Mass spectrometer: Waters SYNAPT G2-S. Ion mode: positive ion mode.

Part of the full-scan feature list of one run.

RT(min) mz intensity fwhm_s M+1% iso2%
0.45 177.112 1.1e3 19 - -
0.47 703.543 1.5e3 17 - -
0.47 449.370 9.2e2 8 - -
0.48 603.530 1.4e3 17 - -
0.48 381.275 1.2e3 26 - -
0.48 270.241 1.1e3 16 - -
0.48 535.468 1.1e3 22 - -
0.48 396.169 1.1e3 15 - -
0.48 273.166 9.2e2 15 - -
0.48 507.363 8.9e2 7 - -
0.52 432.224 1.1e3 6 - -
0.52 523.332 1.0e3 9 - -
0.52 254.939 7.4e2 17 - -
0.54 471.283 1.7e3 28 - -
0.54 458.273 1.6e3 26 - -
0.54 617.508 1.0e3 22 - -
0.57 538.486 1.0e3 11 - -
0.57 721.553 9.6e2 14 - -
0.57 447.342 8.9e2 14 - -
0.57 97.076 6.6e2 12 - -
0.59 707.441 1.1e3 17 - -
0.59 239.088 1.0e3 18 - -
0.59 614.056 1.0e3 19 - -
0.59 225.109 9.5e2 16 - -
0.59 220.860 8.9e2 10 - -
0.59 323.155 8.8e2 23 - -
0.59 115.965 8.7e2 16 - -
0.60 251.236 1.1e3 21 - -
0.60 404.208 9.8e2 18 - -
0.60 415.272 8.9e2 8 - -
0.62 577.515 1.5e3 20 - -
0.62 109.076 8.4e2 12 - -
0.62 231.209 7.5e2 18 - -
0.62 428.281 7.0e2 6 - -
0.64 270.916 1.2e3 19 - -
0.64 340.355 9.7e2 16 - -
0.64 593.340 7.7e2 10 - -
0.64 635.385 6.7e2 10 - -
0.67 327.221 1.1e3 17 - -
0.67 521.453 9.6e2 23 - -
0.67 563.460 9.2e2 15 - -
0.67 163.148 8.7e2 13 - -
0.67 329.243 8.3e2 12 - -
0.67 148.087 7.2e2 11 - -
0.69 365.274 1.6e3 18 - -
0.69 130.967 1.3e3 7 - -
0.69 429.293 1.1e3 11 - -
0.69 563.497 1.1e3 9 - -
0.69 433.361 1.0e3 9 - -
0.69 733.536 1.0e3 18 - -
0.69 591.490 8.2e2 17 - -
0.71 495.243 1.2e3 20 - -
0.71 337.209 1.2e3 9 - -
0.71 149.082 8.5e2 23 - -
0.71 552.328 6.9e2 12 - -
0.71 107.009 6.8e2 11 - -
0.72 269.136 1.1e3 12 - -
0.72 383.241 1.1e3 18 - -
0.72 341.264 9.7e2 8 - -
0.72 559.271 8.0e2 12 - -
0.74 551.334 1.4e3 11 - -
0.74 163.098 1.0e3 26 - -
0.74 114.103 9.8e2 14 - -
0.74 206.884 7.9e2 19 - -
0.74 339.143 7.2e2 8 - -
0.74 803.640 6.5e2 4 - -
0.74 704.545 6.2e2 7 - -
0.76 491.285 1.7e3 14 - -
0.76 305.154 1.5e3 12 - -
0.76 249.183 8.3e2 9 - -
0.78 508.371 9.5e2 11 - -
0.78 164.128 8.9e2 11 - -
0.78 355.213 8.3e2 11 - -
0.79 337.232 1.1e3 14 - -
0.79 251.124 8.5e2 24 - -
0.79 365.104 7.6e2 8 - -
0.79 239.129 6.5e2 7 - -
0.83 281.179 1.3e3 8 - -
0.83 717.559 8.0e2 18 - -
0.83 236.171 7.9e2 9 - -
0.83 318.226 6.8e2 7 - -
0.83 457.324 6.7e2 10 - -
0.85 575.499 7.6e2 9 - -
0.85 610.180 7.4e2 5 - -
0.86 365.274 1.2e3 4 - -
0.86 349.182 8.9e2 19 - -
0.86 100.981 7.4e2 18 - -
0.88 305.233 8.7e2 12 - -
0.90 104.107 7.4e2 9 - -
